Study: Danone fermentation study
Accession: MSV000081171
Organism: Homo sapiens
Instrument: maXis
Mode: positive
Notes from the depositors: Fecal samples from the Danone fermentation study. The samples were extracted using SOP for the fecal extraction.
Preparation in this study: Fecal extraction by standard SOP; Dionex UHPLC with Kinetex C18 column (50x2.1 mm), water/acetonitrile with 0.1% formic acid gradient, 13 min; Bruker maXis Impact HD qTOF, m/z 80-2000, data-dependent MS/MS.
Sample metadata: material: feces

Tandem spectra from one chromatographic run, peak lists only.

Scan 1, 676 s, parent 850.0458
<peaks>
319.9332 (4)
431.9351 (5)
583.9739 (4)
655.9661 (6)
675.9827 (12)
808.0024 (100)
809.0103 (19)
850.0416 (17)
</peaks>

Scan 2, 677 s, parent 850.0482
<peaks>
234.9684 (4)
245.9362 (4)
431.9467 (4)
543.9459 (5)
563.9717 (9)
675.9750 (14)
808.0023 (100)
809.0146 (20)
850.0450 (39)
</peaks>

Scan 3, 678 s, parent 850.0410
<peaks>
245.9361 (6)
248.9169 (6)
344.9347 (5)
471.9659 (6)
543.9510 (4)
675.9884 (10)
695.9872 (4)
808.0023 (100)
809.0123 (18)
850.0524 (31)
</peaks>

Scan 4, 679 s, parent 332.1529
<peaks>
105.0334 (11)
149.0600 (100)
150.0618 (7)
268.8938 (15)
</peaks>

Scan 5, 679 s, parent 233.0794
<peaks>
105.0469 (11)
113.9646 (15)
169.9104 (12)
186.9220 (11)
193.9301 (27)
197.0087 (10)
200.9580 (14)
205.9352 (9)
209.0709 (27)
209.9474 (13)
210.9136 (12)
210.9308 (15)
211.9420 (63)
215.0132 (13)
228.9108 (9)
229.9473 (13)
230.9122 (16)
233.0777 (100)
</peaks>

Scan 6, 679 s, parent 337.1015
<peaks>
98.9852 (3)
118.9159 (3)
232.8728 (8)
234.8751 (4)
242.8671 (4)
249.8805 (3)
250.8714 (4)
260.0626 (3)
268.8922 (11)
288.8521 (3)
288.8873 (5)
294.8751 (3)
297.8744 (3)
311.7490 (3)
312.8389 (10)
322.8355 (5)
330.8470 (42)
337.1053 (100)
</peaks>

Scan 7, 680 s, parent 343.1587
<peaks>
105.0340 (24)
163.0744 (100)
164.0810 (21)
239.9088 (4)
247.8538 (5)
278.8580 (4)
282.8990 (6)
286.8697 (11)
287.8356 (4)
300.8903 (4)
306.8612 (4)
318.8910 (5)
319.9065 (6)
327.4034 (4)
333.8485 (4)
</peaks>

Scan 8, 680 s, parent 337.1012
<peaks>
98.9851 (5)
208.8417 (4)
225.2733 (3)
232.8679 (5)
250.8775 (4)
258.9467 (3)
268.8920 (4)
294.9135 (3)
298.3630 (5)
300.8853 (3)
302.8817 (3)
311.7829 (5)
312.8340 (8)
313.3612 (3)
314.8767 (4)
330.8458 (32)
332.8637 (5)
337.1056 (100)
</peaks>

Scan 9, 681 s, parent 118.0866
<peaks>
89.0567 (11)
94.9383 (6)
94.9481 (9)
114.0991 (7)
118.0847 (100)
</peaks>

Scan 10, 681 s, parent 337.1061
<peaks>
98.9828 (3)
180.9208 (2)
242.8650 (2)
246.8866 (1)
250.8801 (3)
251.8839 (2)
254.7807 (1)
277.2362 (1)
287.9234 (1)
294.8349 (2)
297.8868 (1)
298.9139 (1)
308.3594 (1)
312.1370 (1)
312.8339 (3)
314.8741 (2)
330.8476 (11)
337.1045 (100)
</peaks>

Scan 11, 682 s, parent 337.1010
<peaks>
98.9854 (7)
250.8832 (5)
251.0775 (1)
261.1127 (1)
268.8904 (1)
276.8771 (1)
279.8756 (1)
285.8955 (2)
293.8629 (2)
301.3752 (2)
305.2915 (2)
309.3710 (2)
312.8385 (5)
313.8926 (1)
314.8679 (2)
325.9189 (1)
330.8449 (11)
337.1048 (100)
</peaks>

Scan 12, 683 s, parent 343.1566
<peaks>
105.0340 (45)
149.0630 (7)
163.0756 (100)
164.0811 (22)
238.9634 (5)
239.8935 (4)
242.8492 (5)
261.1425 (4)
265.3135 (4)
290.7860 (4)
293.9005 (4)
308.3762 (5)
322.8769 (5)
</peaks>

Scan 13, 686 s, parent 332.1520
<peaks>
105.0320 (8)
149.0595 (100)
150.0634 (11)
268.8920 (12)
</peaks>

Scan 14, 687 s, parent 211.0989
<peaks>
95.0507 (6)
105.0338 (47)
110.9016 (5)
128.9971 (7)
149.0587 (100)
150.0638 (20)
166.9545 (7)
170.8908 (4)
170.9140 (9)
175.1481 (4)
176.1537 (4)
176.9816 (5)
188.9224 (18)
193.9429 (7)
204.9659 (9)
</peaks>

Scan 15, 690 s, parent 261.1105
<peaks>
99.0453 (6)
136.9312 (6)
154.9892 (8)
161.1305 (5)
174.1423 (5)
178.9479 (8)
219.9138 (6)
220.9310 (6)
242.0886 (8)
250.8721 (8)
256.9480 (11)
261.1085 (100)
</peaks>

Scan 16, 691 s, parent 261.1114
<peaks>
113.0571 (3)
138.9887 (2)
154.9360 (3)
156.9572 (3)
195.9683 (3)
219.9366 (5)
240.0058 (3)
248.8680 (3)
249.0427 (4)
258.9188 (5)
261.1093 (100)
</peaks>

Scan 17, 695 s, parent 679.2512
<peaks>
105.0333 (7)
141.1317 (10)
247.9480 (8)
337.1066 (48)
349.8025 (8)
365.1383 (100)
365.7169 (7)
366.1447 (15)
366.7547 (7)
368.8518 (7)
383.1489 (7)
426.9426 (7)
453.6895 (9)
478.4281 (10)
558.6336 (7)
605.4142 (9)
618.9261 (7)
619.1937 (16)
</peaks>

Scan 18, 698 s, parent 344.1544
<peaks>
105.0329 (20)
163.0744 (100)
164.0789 (19)
242.9467 (4)
323.8811 (4)
</peaks>

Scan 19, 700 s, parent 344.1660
<peaks>
105.0348 (40)
113.0405 (5)
163.0747 (100)
164.0795 (22)
</peaks>

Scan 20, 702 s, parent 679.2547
<peaks>
195.9774 (9)
218.0453 (10)
261.1079 (7)
272.0310 (7)
337.1048 (57)
339.1010 (9)
340.8224 (7)
357.0651 (7)
365.1350 (100)
365.4453 (8)
366.1410 (40)
448.7158 (7)
538.7099 (8)
586.3658 (9)
614.9921 (8)
620.3444 (8)
622.2910 (9)
627.9644 (9)
</peaks>

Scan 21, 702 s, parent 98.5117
<peaks>
77.9985 (6)
87.0039 (100)
88.9515 (5)
96.0098 (72)
</peaks>

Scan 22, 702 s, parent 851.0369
<peaks>
245.9345 (5)
563.9619 (5)
675.9835 (15)
807.8961 (5)
807.9996 (100)
810.0214 (6)
</peaks>

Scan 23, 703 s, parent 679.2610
<peaks>
246.9172 (10)
284.0233 (7)
306.8371 (9)
337.1048 (35)
338.1194 (11)
362.8791 (8)
365.1368 (100)
366.1382 (25)
366.6750 (7)
367.9034 (7)
405.0165 (7)
438.8013 (9)
503.6952 (9)
515.9708 (8)
534.7445 (7)
548.7753 (7)
610.1255 (8)
642.7954 (9)
</peaks>

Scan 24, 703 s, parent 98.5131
<peaks>
87.0042 (100)
96.0064 (74)
</peaks>

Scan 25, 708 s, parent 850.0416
<peaks>
245.9362 (8)
315.9453 (5)
471.9627 (4)
580.9694 (5)
655.9933 (4)
675.9868 (11)
693.9650 (5)
808.0007 (100)
809.0029 (23)
850.0485 (26)
</peaks>

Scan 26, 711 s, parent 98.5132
<peaks>
87.0048 (100)
91.0435 (17)
95.9873 (15)
96.0092 (89)
</peaks>

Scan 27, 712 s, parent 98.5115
<peaks>
79.0171 (23)
87.0060 (100)
96.0096 (83)
</peaks>

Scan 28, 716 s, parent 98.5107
<peaks>
77.9976 (38)
87.0053 (100)
90.9476 (21)
96.0108 (97)
</peaks>

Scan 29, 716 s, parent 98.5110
<peaks>
87.0044 (72)
90.9436 (14)
95.9839 (23)
96.0098 (100)
</peaks>

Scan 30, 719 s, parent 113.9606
<peaks>
90.9474 (100)
100.0055 (5)
108.9580 (30)
113.9630 (73)
</peaks>

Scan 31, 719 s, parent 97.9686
<peaks>
78.9893 (34)
86.0053 (34)
87.0017 (100)
90.9463 (21)
95.0101 (30)
96.0098 (93)
97.9695 (23)
</peaks>

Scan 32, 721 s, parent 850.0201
<peaks>
175.9913 (8)
248.9176 (7)
348.9670 (4)
451.9554 (5)
543.9455 (6)
567.8744 (4)
675.9743 (11)
807.9127 (8)
808.0009 (100)
809.0002 (14)
</peaks>

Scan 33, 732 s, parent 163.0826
<peaks>
77.0380 (28)
90.9466 (9)
105.0330 (100)
106.0334 (12)
</peaks>

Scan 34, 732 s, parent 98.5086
<peaks>
87.0032 (48)
90.9522 (23)
95.0137 (24)
96.0081 (100)
</peaks>

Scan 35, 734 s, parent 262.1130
<peaks>
83.0874 (23)
87.0363 (14)
113.1009 (19)
149.0981 (16)
165.0514 (16)
167.1066 (15)
170.1236 (26)
187.0388 (15)
215.0158 (27)
219.9342 (28)
221.8206 (18)
221.9693 (17)
227.8723 (27)
229.9272 (21)
230.9160 (20)
235.0102 (17)
250.7420 (17)
262.1161 (100)
</peaks>

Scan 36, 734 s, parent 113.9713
<peaks>
90.9479 (100)
100.9437 (32)
103.0247 (11)
108.9573 (41)
</peaks>

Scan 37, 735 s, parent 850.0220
<peaks>
107.9009 (5)
245.9371 (5)
249.9007 (5)
317.9333 (6)
319.9361 (4)
543.9604 (5)
563.9651 (7)
675.9744 (11)
791.5206 (4)
808.0016 (100)
808.9952 (22)
</peaks>

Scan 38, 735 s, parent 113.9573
<peaks>
90.9477 (100)
92.9513 (7)
99.0082 (15)
100.9423 (13)
108.9577 (50)
</peaks>

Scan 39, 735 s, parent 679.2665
<peaks>
105.0419 (5)
215.0284 (4)
337.1093 (41)
338.1104 (11)
365.1372 (100)
366.1436 (11)
367.1365 (5)
399.8558 (6)
432.9457 (4)
455.0430 (5)
488.7533 (6)
556.7145 (5)
666.0038 (4)
</peaks>

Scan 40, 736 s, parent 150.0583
<peaks>
95.0478 (22)
105.0340 (100)
107.0239 (12)
123.0578 (7)
126.9711 (17)
128.9843 (8)
150.0618 (86)
</peaks>

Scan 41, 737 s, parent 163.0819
<peaks>
85.0609 (11)
95.0495 (11)
105.0333 (100)
</peaks>

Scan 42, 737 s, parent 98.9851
<peaks>
86.9890 (11)
87.0045 (50)
88.0224 (6)
90.9418 (7)
96.0089 (67)
97.0146 (11)
98.9832 (100)
</peaks>

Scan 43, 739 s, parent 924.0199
<peaks>
565.9620 (5)
677.9749 (8)
789.9924 (11)
922.0093 (100)
</peaks>

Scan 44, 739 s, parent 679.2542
<peaks>
105.0294 (6)
163.0817 (6)
187.9467 (5)
284.1592 (5)
293.1280 (5)
337.0546 (5)
337.1038 (68)
338.1085 (19)
339.2880 (5)
365.1357 (100)
366.1367 (33)
367.1360 (6)
478.9464 (5)
480.9876 (5)
484.7793 (6)
519.4360 (5)
559.8879 (6)
641.8963 (5)
</peaks>

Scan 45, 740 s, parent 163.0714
<peaks>
81.0331 (7)
91.0542 (7)
105.0105 (6)
105.0329 (31)
119.0036 (8)
135.0470 (7)
152.0580 (9)
163.0749 (100)
</peaks>

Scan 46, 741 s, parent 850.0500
<peaks>
164.9565 (6)
175.9862 (13)
185.9482 (5)
245.9440 (11)
339.9404 (5)
462.0083 (7)
471.9523 (7)
471.9792 (6)
563.9633 (6)
583.9622 (6)
675.9796 (21)
676.9714 (5)
807.8836 (5)
807.9967 (100)
808.9961 (13)
809.0397 (7)
810.0115 (5)
850.0448 (50)
</peaks>

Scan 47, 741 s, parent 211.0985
<peaks>
84.9651 (5)
89.0633 (5)
95.0493 (5)
105.0168 (6)
105.0343 (21)
109.1020 (5)
131.9686 (5)
133.0981 (5)
149.0383 (5)
149.0610 (100)
150.0616 (10)
162.0083 (5)
173.1141 (11)
189.0156 (5)
192.1152 (6)
193.1184 (5)
196.1206 (4)
209.0610 (4)
</peaks>

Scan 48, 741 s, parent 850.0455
<peaks>
212.9182 (6)
256.9673 (5)
411.9323 (7)
536.9572 (5)
537.6157 (4)
542.8165 (4)
635.1992 (4)
655.9704 (4)
675.6667 (6)
675.9885 (17)
799.3447 (5)
807.9995 (100)
808.9960 (17)
810.0005 (6)
850.0477 (32)
</peaks>

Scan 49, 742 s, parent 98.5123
<peaks>
77.9982 (10)
87.0034 (100)
88.0245 (8)
90.9441 (14)
96.0081 (47)
97.0098 (8)
</peaks>

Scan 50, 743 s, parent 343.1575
<peaks>
105.0336 (23)
163.0757 (100)
164.0787 (12)
</peaks>

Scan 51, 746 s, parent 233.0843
<peaks>
105.0355 (100)
115.9559 (17)
118.9411 (19)
139.9835 (32)
160.9522 (20)
163.0822 (26)
168.9920 (25)
178.9993 (18)
203.9951 (14)
204.8904 (21)
206.9685 (18)
209.0644 (33)
211.9393 (51)
214.9165 (23)
215.0189 (16)
218.0709 (32)
</peaks>

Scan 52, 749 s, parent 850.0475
<peaks>
173.1290 (5)
211.1058 (5)
216.9594 (10)
245.9386 (7)
297.9296 (5)
329.9796 (5)
368.0055 (5)
451.9578 (4)
452.9429 (5)
543.9639 (11)
655.9933 (6)
675.9767 (10)
785.9012 (5)
807.8799 (8)
807.9974 (100)
808.0861 (4)
809.0021 (19)
850.0519 (26)
</peaks>

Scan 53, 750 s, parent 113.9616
<peaks>
90.9482 (73)
95.0501 (5)
100.9474 (9)
108.9575 (14)
113.9635 (100)
</peaks>

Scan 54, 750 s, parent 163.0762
<peaks>
100.9930 (11)
105.0349 (51)
106.0695 (8)
116.9624 (9)
117.0563 (12)
139.0549 (13)
141.9632 (6)
144.9199 (9)
163.0740 (100)
</peaks>

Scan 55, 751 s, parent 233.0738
<peaks>
105.0335 (56)
127.0245 (21)
143.0387 (20)
178.8922 (18)
179.0020 (21)
193.9313 (63)
195.0101 (20)
197.0146 (63)
209.0682 (100)
214.9412 (26)
215.0294 (27)
219.9370 (19)
</peaks>

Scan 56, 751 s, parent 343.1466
<peaks>
105.0340 (43)
163.0753 (100)
164.0800 (12)
</peaks>

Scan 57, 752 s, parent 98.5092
<peaks>
77.9969 (10)
86.0049 (9)
87.0045 (52)
96.0089 (100)
</peaks>

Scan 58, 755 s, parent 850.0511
<peaks>
149.0630 (6)
245.9508 (7)
291.9384 (5)
299.9273 (7)
340.7832 (5)
490.3038 (4)
543.9528 (11)
550.3309 (4)
655.9827 (7)
807.8657 (5)
807.9989 (100)
808.9984 (14)
850.0534 (30)
</peaks>

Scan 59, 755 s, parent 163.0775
<peaks>
105.0343 (66)
110.0596 (7)
117.9803 (14)
118.9717 (6)
138.9846 (5)
150.0615 (9)
163.0742 (100)
</peaks>

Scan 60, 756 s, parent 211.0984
<peaks>
84.9625 (5)
105.0321 (36)
106.0304 (9)
111.0782 (5)
149.0615 (100)
150.0601 (10)
151.0674 (6)
173.9618 (6)
176.9905 (10)
185.0138 (6)
186.9214 (5)
193.1574 (5)
199.9837 (5)
208.0117 (7)
211.0968 (12)
</peaks>

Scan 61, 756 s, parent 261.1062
<peaks>
105.0250 (59)
137.0521 (62)
149.0625 (62)
154.9409 (73)
220.9035 (59)
220.9246 (100)
237.9426 (49)
248.9963 (43)
</peaks>

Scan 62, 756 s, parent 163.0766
<peaks>
105.0341 (31)
131.9748 (4)
139.9815 (4)
140.0581 (5)
145.0470 (4)
163.0782 (100)
</peaks>

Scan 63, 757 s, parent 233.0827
<peaks>
103.0386 (31)
105.0309 (61)
170.9185 (35)
181.0312 (39)
190.9705 (31)
194.9675 (36)
197.0137 (69)
201.9829 (24)
208.9586 (29)
209.0621 (47)
215.0233 (100)
218.0686 (29)
219.0317 (35)
</peaks>

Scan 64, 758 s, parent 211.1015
<peaks>
95.0518 (5)
105.0341 (13)
106.0362 (4)
123.0816 (6)
149.0600 (100)
150.0636 (12)
151.1047 (4)
169.9059 (6)
181.9876 (5)
186.0954 (8)
186.9288 (6)
186.9609 (4)
193.9284 (6)
197.0049 (4)
</peaks>

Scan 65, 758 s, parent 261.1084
<peaks>
92.0589 (8)
173.9824 (4)
178.9463 (9)
200.2011 (6)
217.1992 (5)
219.9339 (4)
237.0584 (5)
248.9185 (14)
261.1080 (100)
</peaks>

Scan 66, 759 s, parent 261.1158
<peaks>
130.0527 (44)
197.0439 (53)
198.0809 (51)
202.0194 (100)
208.9777 (84)
214.9354 (49)
215.0597 (36)
218.9106 (51)
220.2672 (73)
259.0561 (78)
</peaks>

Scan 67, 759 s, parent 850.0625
<peaks>
227.9251 (6)
245.9324 (6)
246.9136 (6)
359.9480 (7)
431.9496 (6)
451.9508 (7)
466.7377 (5)
561.9521 (6)
563.9563 (6)
655.9094 (5)
655.9665 (9)
675.9836 (22)
790.9738 (6)
807.8906 (7)
808.0015 (100)
808.9905 (13)
809.0331 (9)
810.0013 (7)
</peaks>

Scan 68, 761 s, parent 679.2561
<peaks>
119.8484 (6)
337.1050 (67)
338.1096 (19)
365.1360 (100)
366.1411 (16)
367.1360 (6)
403.9980 (6)
</peaks>

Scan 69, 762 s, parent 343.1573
<peaks>
105.0340 (14)
163.0753 (100)
164.0784 (12)
</peaks>

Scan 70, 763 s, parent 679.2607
<peaks>
228.8600 (6)
228.9130 (6)
337.1030 (63)
338.1060 (15)
340.1161 (5)
365.0819 (7)
365.1360 (100)
366.1380 (52)
367.1479 (13)
401.1124 (5)
406.8477 (6)
408.9755 (6)
442.4547 (5)
461.9615 (7)
474.9547 (6)
491.8615 (5)
533.0203 (6)
645.5330 (8)
</peaks>

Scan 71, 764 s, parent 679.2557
<peaks>
164.9950 (5)
277.9578 (4)
337.1051 (54)
338.1092 (15)
365.1358 (100)
366.1418 (31)
367.1371 (11)
397.8171 (5)
400.9180 (5)
479.2837 (5)
510.5648 (4)
518.9695 (5)
523.7883 (5)
642.0266 (4)
</peaks>

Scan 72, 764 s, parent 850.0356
<peaks>
431.9516 (6)
675.9758 (7)
676.9861 (4)
807.8740 (5)
808.0012 (100)
808.9953 (18)
850.0397 (32)
</peaks>

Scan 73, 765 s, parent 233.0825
<peaks>
105.0284 (24)
105.0430 (35)
159.9717 (32)
163.0305 (39)
178.9996 (42)
197.0186 (40)
204.0171 (19)
204.9439 (27)
207.0530 (25)
209.0672 (100)
210.9316 (37)
211.9333 (33)
216.0191 (31)
225.0686 (26)
</peaks>

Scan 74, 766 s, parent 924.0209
<peaks>
565.9612 (4)
677.9776 (9)
789.9888 (11)
922.0103 (100)
</peaks>
